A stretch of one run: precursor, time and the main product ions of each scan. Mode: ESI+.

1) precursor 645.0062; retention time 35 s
**very strong [60-100%]** 494.9441 / 645.0157
**strong [25-60%]** 176.9779 / 339.9932 / 412.8627 / 433.0983 / 434.7845 / 470.4683 / 498.9468 / 531.3416 / 547.3144 / 565.7604 / 590.9203 / 602.0346 / 641.5151

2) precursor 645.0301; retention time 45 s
**very strong [60-100%]** 420.0181 / 474.8992 / 490.8577 / 541.0303 / 586.6364 / 587.3035 / 602.9249 / 606.9262
**strong [25-60%]** 382.9520 / 400.7848 / 598.7582 / 604.9988 / 626.1190

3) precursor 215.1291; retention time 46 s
**very strong [60-100%]** 116.0745 / 152.9522 / 154.0922 / 215.1287
**strong [25-60%]** 128.9500 / 131.9242 / 149.9374 / 167.9458 / 183.0834 / 184.9141 / 193.1982 / 212.9261

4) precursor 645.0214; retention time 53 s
**very strong [60-100%]** 600.8636 / 645.0193
**strong [25-60%]** 159.0798 / 254.8911 / 375.0332 / 381.3857 / 386.9163 / 455.4549 / 484.1184 / 557.4715 / 585.5387 / 588.2449 / 601.8050 / 606.0378

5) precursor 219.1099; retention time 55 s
**very strong [60-100%]** 217.1120
**strong [25-60%]** 103.0751 / 123.0242 / 201.1253
**medium [5-25%]** 135.9286 / 173.1314 / 177.0076 / 190.0291 / 194.9451 / 219.1082

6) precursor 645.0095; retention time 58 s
**very strong [60-100%]** 645.0176
**strong [25-60%]** 272.9877 / 389.3792 / 398.9039 / 410.7351 / 490.8995 / 518.6697 / 524.4759 / 533.2486 / 556.1747 / 565.4973 / 642.1746
**medium [5-25%]** 375.0032 / 390.8824 / 488.7043 / 573.6691 / 578.1129 / 578.7491 / 591.0948 / 597.1070 / 615.0504 / 635.8039 / 642.8085 / 643.0093

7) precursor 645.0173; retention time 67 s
**very strong [60-100%]** 645.0081
**strong [25-60%]** 492.8452 / 607.0143 / 617.0800
**medium [5-25%]** 167.9964 / 334.9420 / 359.7951 / 485.9362 / 491.6949 / 578.8279 / 579.8448 / 598.2165

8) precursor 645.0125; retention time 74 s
**very strong [60-100%]** 645.0193
**strong [25-60%]** 441.4987 / 454.2718
**medium [5-25%]** 306.8677 / 341.7741 / 468.8293 / 476.4307 / 499.0233 / 545.1791 / 605.4722 / 611.1500 / 619.7852 / 641.4901

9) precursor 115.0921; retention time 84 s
**very strong [60-100%]** 115.0949
**strong [25-60%]** 90.9476 / 97.0658
**medium [5-25%]** 104.0355

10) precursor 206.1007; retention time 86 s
**very strong [60-100%]** 188.0710
**strong [25-60%]** 146.0600
**medium [5-25%]** 118.0679 / 126.9514 / 143.0773 / 144.0769 / 145.0801 / 160.0879 / 163.0165 / 170.0567 / 178.1398 / 188.0347
**weak [0-5%]** 149.1660

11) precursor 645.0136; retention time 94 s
**very strong [60-100%]** 645.0197
**strong [25-60%]** 177.0489 / 216.1175 / 236.9269 / 265.8631 / 304.0089 / 322.8941 / 398.7459 / 479.9862 / 504.7372 / 516.9827 / 553.7222 / 602.0279 / 604.6836 / 607.5646 / 622.0446
**medium [5-25%]** 487.0085

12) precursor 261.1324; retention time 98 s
**very strong [60-100%]** 261.1329
**medium [5-25%]** 86.0952 / 132.1015 / 235.0517 / 250.9375 / 255.0433
**weak [0-5%]** 127.0777 / 158.0789 / 217.1402 / 219.9753 / 239.0343 / 243.0638 / 243.1543 / 257.0737

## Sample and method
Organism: Homo sapiens
Mass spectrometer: maXis
Study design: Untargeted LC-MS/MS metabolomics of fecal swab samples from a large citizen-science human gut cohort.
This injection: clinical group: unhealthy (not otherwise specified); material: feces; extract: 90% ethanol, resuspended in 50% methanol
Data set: AmericanGut3K dataset
Keywords: Fecal
